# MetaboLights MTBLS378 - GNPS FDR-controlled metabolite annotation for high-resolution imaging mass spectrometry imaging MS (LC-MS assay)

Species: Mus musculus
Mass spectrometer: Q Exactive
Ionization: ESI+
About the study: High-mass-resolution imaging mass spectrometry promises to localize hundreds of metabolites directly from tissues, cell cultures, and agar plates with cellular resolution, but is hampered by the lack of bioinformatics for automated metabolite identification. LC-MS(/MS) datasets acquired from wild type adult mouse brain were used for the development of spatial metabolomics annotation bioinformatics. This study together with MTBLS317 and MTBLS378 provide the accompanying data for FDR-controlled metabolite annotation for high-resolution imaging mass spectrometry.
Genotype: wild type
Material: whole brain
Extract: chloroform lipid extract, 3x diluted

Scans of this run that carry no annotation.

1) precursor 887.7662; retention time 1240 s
824.6987,68; 662.6451,90; 646.6509,11; 644.6345,100; 632.6343,15; 398.4044,4; 264.2687,25; 186.0779,12; 185.0773,20; 184.0735,71

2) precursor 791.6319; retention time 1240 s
650.6171,7; 606.5539,69; 605.5491,6; 186.0778,4; 185.0771,17; 184.0735,100; 70.9887,5

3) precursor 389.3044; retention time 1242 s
389.3059,100; 297.7190,3; 220.1715,4; 107.0862,5; 93.0707,5; 91.0552,4; 81.0708,6; 70.9341,32; 70.9297,19; 67.0551,5

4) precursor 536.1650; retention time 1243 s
519.1379,4; 503.1078,24; 415.0371,33; 395.3523,48; 359.0291,10; 299.0618,100; 281.0512,17; 239.0945,7; 167.0557,12; 149.0448,7

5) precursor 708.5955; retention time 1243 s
663.4535,26; 607.3917,19; 551.3286,7; 470.3663,49; 452.3555,19; 424.3610,47; 360.2564,10; 349.3469,9; 122.0273,100; 76.0223,78

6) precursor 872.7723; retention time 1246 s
809.7062,30; 687.6283,9; 647.6535,26; 646.6498,5; 629.6428,10; 265.2723,6; 264.2686,12; 186.0778,7; 185.0771,19; 184.0735,100

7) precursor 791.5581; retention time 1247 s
650.6436,18; 649.6367,2; 648.6393,3; 606.5540,83; 605.5491,8; 186.0780,5; 185.0771,15; 184.0735,100; 71.0862,3; 57.0707,2

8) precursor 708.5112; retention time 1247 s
663.4539,100; 607.3918,81; 551.3290,22; 470.3683,21; 444.3506,10; 424.3595,18; 184.0739,15; 122.0274,68; 76.0223,67; 59.0613,11

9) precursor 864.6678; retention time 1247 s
864.6691,100; 723.6609,2; 702.6798,6; 686.6780,5; 684.6659,23; 672.6660,4; 362.2787,4; 320.3312,11; 292.3004,4; 184.0735,12

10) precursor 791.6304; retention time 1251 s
791.6357,5; 650.6435,10; 606.5540,100; 605.5500,9; 309.2982,6; 308.2957,6; 186.0779,4; 185.0770,13; 184.0735,74; 70.9873,6

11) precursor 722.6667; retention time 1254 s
693.3190,8; 680.4323,7; 607.5653,42; 282.2799,65; 264.2679,9; 184.0736,100; 90.0921,7; 70.9737,38; 70.9692,44; 60.0817,10

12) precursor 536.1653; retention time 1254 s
503.1077,22; 415.0373,32; 359.0288,12; 299.0619,100; 281.0506,15; 239.0954,8; 223.0645,5; 167.0554,13; 149.0449,9; 70.9778,8

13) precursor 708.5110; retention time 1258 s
663.4540,100; 607.3923,73; 607.2999,3; 551.3279,20; 184.0736,10; 159.9836,2; 76.0221,2; 74.0607,4; 58.0660,3

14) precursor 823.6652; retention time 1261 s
823.6600,100; 780.5912,2; 661.6688,6; 645.6741,2; 643.6588,12; 293.3035,5; 292.2999,8; 265.2723,13; 264.2688,25; 164.0082,3

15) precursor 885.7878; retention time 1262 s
822.7192,83; 723.7081,11; 705.6946,27; 700.5353,3; 660.6658,82; 642.6547,32; 292.3002,9; 264.2686,47; 185.0769,12; 184.0735,100

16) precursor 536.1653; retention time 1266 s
519.1395,4; 503.1081,24; 415.0372,30; 359.0292,11; 299.0619,100; 281.0511,16; 239.0952,7; 223.0641,6; 167.0557,13; 149.0452,7

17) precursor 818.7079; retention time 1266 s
633.5821,18; 621.6188,43; 397.3680,53; 313.2737,6; 185.0769,7; 184.0735,100; 85.1018,2; 75.0449,3; 71.0864,2

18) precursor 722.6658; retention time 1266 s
704.6856,23; 677.6493,53; 659.6543,68; 607.5514,41; 293.3018,16; 292.2990,30; 265.2728,26; 264.2692,36; 184.0735,100; 122.0275,15

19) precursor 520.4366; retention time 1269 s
502.4940,12; 300.0622,5; 269.1370,5; 264.2694,5; 233.1184,21; 213.0765,12; 195.0652,21; 177.0546,100; 71.0863,4; 57.0708,6

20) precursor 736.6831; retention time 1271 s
498.3970,5; 452.3938,5; 264.2690,3; 186.0781,10; 185.0770,27; 184.0735,100; 122.0274,14; 87.0923,3; 76.0224,9; 74.0972,18

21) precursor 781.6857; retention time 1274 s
498.3981,100; 480.3879,55; 452.3941,58; 390.3101,11; 389.3053,8; 377.3796,7; 360.2580,17; 184.0744,7; 122.0274,75; 76.0224,60

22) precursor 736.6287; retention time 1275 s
498.3981,42; 480.3871,16; 452.3928,39; 377.3781,10; 360.2566,10; 185.0772,12; 184.0735,50; 122.0274,100; 76.0223,77; 74.0972,8

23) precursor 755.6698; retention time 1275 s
472.3825,100; 454.4352,2; 454.3714,60; 444.3515,4; 426.3780,26; 360.2564,13; 122.0274,77; 76.0224,98; 58.9960,4

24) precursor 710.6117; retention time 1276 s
472.3823,34; 454.3717,13; 426.3776,13; 360.2569,6; 351.3613,3; 122.0274,93; 76.0224,100; 58.9960,5

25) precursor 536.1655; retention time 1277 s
519.1384,5; 503.1080,22; 415.0367,31; 359.0291,9; 299.0620,100; 281.0508,14; 239.0949,8; 223.0628,5; 167.0556,12; 149.0448,6

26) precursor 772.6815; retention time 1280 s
631.5677,12; 423.3836,29; 389.3059,17; 367.3214,76; 339.2894,14; 336.3266,20; 315.2690,10; 308.2950,83; 239.0957,10; 184.0735,100

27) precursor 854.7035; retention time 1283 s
184.0736,15; 71.0471,4; 60.0817,100; 60.0565,12

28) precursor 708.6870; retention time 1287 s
663.4541,100; 645.6194,9; 607.4882,3; 607.3917,90; 551.3271,32; 495.2665,4; 395.3549,20; 340.2942,2; 339.2892,3; 184.0744,9

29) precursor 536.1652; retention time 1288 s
519.1382,3; 503.1083,20; 415.0373,30; 359.0286,11; 299.0620,100; 281.0509,14; 239.0945,7; 223.0648,4; 167.0558,11; 149.0451,9

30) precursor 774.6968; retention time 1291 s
633.5847,12; 385.2750,9; 184.0736,100; 70.9616,12; 70.9575,4
